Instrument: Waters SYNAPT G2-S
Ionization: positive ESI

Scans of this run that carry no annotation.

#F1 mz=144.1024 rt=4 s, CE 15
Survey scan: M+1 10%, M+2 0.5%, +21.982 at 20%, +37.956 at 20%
# tall, >50%
144.102,144.108

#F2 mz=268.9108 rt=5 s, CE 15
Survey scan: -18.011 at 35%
# tall, >50%
141.905,166.934,167.920,168.922,198.930,209.935,216.937,218.160,226.968,229.888

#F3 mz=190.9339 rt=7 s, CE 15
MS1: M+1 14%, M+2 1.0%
# tall, >50%
107.051,132.906,151.007,152.828,156.019,175.923
# medium, 15-50%
116.931,120.978,126.852,178.113

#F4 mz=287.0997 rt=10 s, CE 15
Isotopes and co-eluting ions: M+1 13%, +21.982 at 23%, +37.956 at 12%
# tall, >50%
209.874
# medium, 15-50%
166.933,171.911,188.197,210.871,211.874,212.868,229.870,270.909
# short, <15%
262.103

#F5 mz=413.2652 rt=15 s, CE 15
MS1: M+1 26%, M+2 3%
# tall, >50%
176.912,181.180,241.827,249.832,267.142,365.333
# medium, 15-50%
251.820,256.803,399.029,410.918

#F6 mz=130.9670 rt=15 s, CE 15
# tall, >50%
124.966

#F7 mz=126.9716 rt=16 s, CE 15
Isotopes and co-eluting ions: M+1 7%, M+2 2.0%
# tall, >50%
107.712,121.620

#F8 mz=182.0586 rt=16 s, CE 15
# tall, >50%
124.052,136.077,155.114,167.071

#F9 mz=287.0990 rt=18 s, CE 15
# tall, >50%
209.872,227.883
# medium, 15-50%
132.869,144.058,192.869,209.877,210.883,260.177,265.889,281.800

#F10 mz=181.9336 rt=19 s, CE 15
# tall, >50%
110.096,137.081,142.079,153.164,166.835
# medium, 15-50%
119.920

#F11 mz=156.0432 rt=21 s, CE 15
# tall, >50%
100.931

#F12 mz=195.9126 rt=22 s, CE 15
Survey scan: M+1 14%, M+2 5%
# tall, >50%
136.932,155.205
# medium, 15-50%
110.931,119.128,156.086,169.137,172.944,173.930,177.183,193.840

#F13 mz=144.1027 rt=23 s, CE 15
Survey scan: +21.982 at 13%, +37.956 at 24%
# tall, >50%
101.749

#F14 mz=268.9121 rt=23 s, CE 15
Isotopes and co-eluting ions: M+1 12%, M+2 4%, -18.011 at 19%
# tall, >50%
132.905
# medium, 15-50%
126.879,161.070,182.937,186.911,193.870,210.876,227.032,247.907,256.766

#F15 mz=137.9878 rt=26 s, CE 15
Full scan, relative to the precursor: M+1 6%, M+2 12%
# tall, >50%
108.139,119.209,119.704,126.513
# medium, 15-50%
111.037,132.625

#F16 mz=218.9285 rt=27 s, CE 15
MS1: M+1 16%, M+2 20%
# tall, >50%
128.059,131.073,132.906,136.931,148.970,201.047,217.095
# medium, 15-50%
118.922

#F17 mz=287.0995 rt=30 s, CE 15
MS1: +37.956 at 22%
# tall, >50%
209.874
# short, <15%
123.056,128.873,167.928,192.867,192.875,198.934,210.065,245.889,251.894

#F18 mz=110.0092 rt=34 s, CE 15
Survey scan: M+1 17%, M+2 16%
# tall, >50%
103.289

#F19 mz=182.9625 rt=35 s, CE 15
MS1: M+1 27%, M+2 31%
# tall, >50%
126.972
# medium, 15-50%
127.977,144.981
# short, <15%
116.951,116.990,119.990,125.990,129.942,140.916,158.932

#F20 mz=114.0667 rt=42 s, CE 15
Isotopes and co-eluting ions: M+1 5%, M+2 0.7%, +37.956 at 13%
# tall, >50%
114.066
# short, <15%
100.136,101.859,101.899,103.072,103.077,106.038,106.846,107.916,108.948

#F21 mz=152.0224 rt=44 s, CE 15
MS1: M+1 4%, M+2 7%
# tall, >50%
107.065,109.075,116.972
# medium, 15-50%
108.045,108.073,136.036

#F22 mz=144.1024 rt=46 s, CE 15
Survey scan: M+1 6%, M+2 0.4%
# tall, >50%
144.102
# short, <15%
102.056

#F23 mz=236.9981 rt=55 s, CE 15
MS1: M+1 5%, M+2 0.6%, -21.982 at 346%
# tall, >50%
110.036,128.024
# medium, 15-50%
108.057,122.058,133.077,147.068,147.099,153.079,168.982,198.949

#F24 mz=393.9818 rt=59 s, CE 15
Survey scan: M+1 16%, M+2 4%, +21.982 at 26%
# tall, >50%
101.977,113.940,139.958,145.965,201.957
# medium, 15-50%
127.954,149.041,154.978,157.967,265.077

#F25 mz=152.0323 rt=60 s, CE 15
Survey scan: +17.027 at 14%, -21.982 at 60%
# tall, >50%
110.034,136.015
# medium, 15-50%
108.045,114.052,122.024,124.052,124.062,128.059,128.062,135.028

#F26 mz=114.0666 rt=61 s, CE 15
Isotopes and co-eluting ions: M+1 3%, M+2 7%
# tall, >50%
114.066

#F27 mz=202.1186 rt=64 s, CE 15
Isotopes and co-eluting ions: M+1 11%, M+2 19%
# tall, >50%
104.051,113.046,115.053,115.059,121.058,127.085,142.066,160.042,160.079,186.053

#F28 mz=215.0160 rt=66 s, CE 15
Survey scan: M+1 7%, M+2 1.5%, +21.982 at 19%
# tall, >50%
129.072,139.001
# medium, 15-50%
136.934,139.990,151.093,168.104,172.134,197.060,201.131,202.889

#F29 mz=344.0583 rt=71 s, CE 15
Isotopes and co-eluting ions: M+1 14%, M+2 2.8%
# tall, >50%
152.060,211.844
# medium, 15-50%
114.066,137.951,150.093,150.950,183.044,194.973,264.007,275.883

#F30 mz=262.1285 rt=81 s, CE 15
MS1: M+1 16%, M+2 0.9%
# tall, >50%
114.067,136.076,202.099
# medium, 15-50%
116.054,118.063,119.047,123.044,133.910,136.933,220.113

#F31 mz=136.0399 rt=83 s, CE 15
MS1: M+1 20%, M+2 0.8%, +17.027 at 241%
# tall, >50%
110.033,119.037,123.067

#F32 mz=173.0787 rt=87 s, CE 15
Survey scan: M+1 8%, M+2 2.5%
# tall, >50%
125.069,132.046,156.064
# medium, 15-50%
111.080,112.853,128.051,130.120,136.930,144.083,161.047

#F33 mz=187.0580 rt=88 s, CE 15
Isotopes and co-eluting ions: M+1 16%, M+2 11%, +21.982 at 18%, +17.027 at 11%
# tall, >50%
109.052
# medium, 15-50%
119.036,138.986,140.020,141.047,146.116,171.038,172.072

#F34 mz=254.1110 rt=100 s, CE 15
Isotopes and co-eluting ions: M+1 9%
# tall, >50%
108.046,120.084,125.071,149.027,155.055,167.917,215.019,220.079,238.089,254.113

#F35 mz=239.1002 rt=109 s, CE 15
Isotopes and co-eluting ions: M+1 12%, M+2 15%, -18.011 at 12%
# tall, >50%
110.035
# medium, 15-50%
106.064,148.020,157.067,160.077,167.072,176.072,182.061,192.076,215.084

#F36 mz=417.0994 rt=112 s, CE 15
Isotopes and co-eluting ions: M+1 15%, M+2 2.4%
# tall, >50%
241.069,244.135,417.097
# medium, 15-50%
110.070,134.062,156.076,190.062,197.071,207.990,225.065

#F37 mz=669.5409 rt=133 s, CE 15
# tall, >50%
117.073,193.085,304.781,305.144,347.174,378.705,475.125,477.021,609.215,611.317

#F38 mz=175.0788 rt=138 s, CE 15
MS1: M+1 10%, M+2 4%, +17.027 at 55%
# tall, >50%
130.065
# medium, 15-50%
117.035,132.044
# short, <15%
104.049,104.054,131.080,132.048,157.073,157.078,164.046

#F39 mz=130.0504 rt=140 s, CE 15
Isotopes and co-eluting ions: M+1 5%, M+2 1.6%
# tall, >50%
102.052,105.066,105.070,115.058,130.054
# medium, 15-50%
102.048,103.030,128.063,130.049

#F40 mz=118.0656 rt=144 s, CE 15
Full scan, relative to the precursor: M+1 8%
# tall, >50%
118.066
# short, <15%
118.086,118.249,118.293,118.367

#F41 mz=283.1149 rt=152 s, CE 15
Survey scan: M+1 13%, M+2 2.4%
# tall, >50%
283.115
# short, <15%
103.056,119.049,123.044,124.009,128.063,150.102,154.125,218.153,251.128

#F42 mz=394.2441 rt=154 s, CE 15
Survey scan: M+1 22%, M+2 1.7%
# tall, >50%
221.079,259.083
# medium, 15-50%
146.055,172.094,188.078,219.063,219.100,274.056,337.030
# short, <15%
119.086

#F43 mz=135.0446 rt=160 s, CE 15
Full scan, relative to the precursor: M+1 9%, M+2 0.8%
# tall, >50%
103.053,107.085,120.894,131.034,135.046
# medium, 15-50%
120.089

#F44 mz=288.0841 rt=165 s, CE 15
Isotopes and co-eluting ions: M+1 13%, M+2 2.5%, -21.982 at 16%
# tall, >50%
105.073,107.910,123.080,158.150,170.817,183.004,212.869,267.216,274.000,288.087

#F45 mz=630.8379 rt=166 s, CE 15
# tall, >50%
166.090,197.128,223.067,235.171,252.097,258.143,368.447,419.790,507.899,615.225

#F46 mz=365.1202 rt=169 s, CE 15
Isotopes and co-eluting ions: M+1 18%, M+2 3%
# tall, >50%
130.066
# medium, 15-50%
176.072
# short, <15%
103.055,115.056,147.984,162.983,163.007,193.087,199.019,244.954

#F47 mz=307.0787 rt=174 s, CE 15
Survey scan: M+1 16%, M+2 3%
# tall, >50%
147.984,163.007
# medium, 15-50%
147.013
# short, <15%
144.996,148.989,149.988,181.019,209.875,226.969,234.245

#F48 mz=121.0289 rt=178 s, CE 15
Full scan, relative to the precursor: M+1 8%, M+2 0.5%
# tall, >50%
107.049

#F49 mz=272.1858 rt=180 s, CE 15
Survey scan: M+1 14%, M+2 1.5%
# tall, >50%
144.104,213.113,272.185
# medium, 15-50%
105.968,124.007,161.983,192.066,251.106,256.249
# short, <15%
154.810

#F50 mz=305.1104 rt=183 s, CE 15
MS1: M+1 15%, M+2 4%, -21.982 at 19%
# tall, >50%
111.024,130.908,149.022,161.083,166.080,209.876,224.061,231.102,261.161,287.107

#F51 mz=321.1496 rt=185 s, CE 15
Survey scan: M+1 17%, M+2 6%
# tall, >50%
321.146
# medium, 15-50%
118.124,129.072,145.066,152.042,166.030,172.162,217.922,258.156,307.150

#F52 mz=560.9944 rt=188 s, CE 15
# tall, >50%
133.061,183.148,185.166,211.158,543.317,543.329
# medium, 15-50%
175.121,186.167,487.304,488.230

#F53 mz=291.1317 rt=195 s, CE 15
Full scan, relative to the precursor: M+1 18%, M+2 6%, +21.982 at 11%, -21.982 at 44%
# tall, >50%
137.060,141.068,144.076,185.084,188.093,189.991,195.087,199.132,233.009,275.872

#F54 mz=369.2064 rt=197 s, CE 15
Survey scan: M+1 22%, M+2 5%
# tall, >50%
369.207
# short, <15%
107.085,111.982,150.102,193.019,202.934,204.867,213.023,219.101,251.106

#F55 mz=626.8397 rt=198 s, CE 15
# tall, >50%
129.101
# medium, 15-50%
274.140,307.089,342.009,423.702,540.140,556.263,576.127,613.094,622.606

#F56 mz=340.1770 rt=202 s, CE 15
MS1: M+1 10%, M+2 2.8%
# tall, >50%
118.078,123.077,144.011,167.119,177.057,207.028,209.865,210.021,216.928,246.056

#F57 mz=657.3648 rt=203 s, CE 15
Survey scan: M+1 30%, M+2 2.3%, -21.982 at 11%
# tall, >50%
133.050,159.119,208.093,275.076,333.227,391.172,410.160,474.777,511.182,552.894

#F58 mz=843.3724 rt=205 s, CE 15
# tall, >50%
843.369
# short, <15%
120.082,821.360,832.367,832.615,832.628,835.365,839.104,839.382,839.415

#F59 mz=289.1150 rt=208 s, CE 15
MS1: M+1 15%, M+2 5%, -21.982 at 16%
# tall, >50%
115.054,160.050,176.997,188.047,203.070
# medium, 15-50%
128.061,131.048,137.056,161.058,245.083

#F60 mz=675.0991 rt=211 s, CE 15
# tall, >50%
350.414,372.148,413.477,475.185,546.491,613.995
# medium, 15-50%
130.067,208.140,238.780,295.056
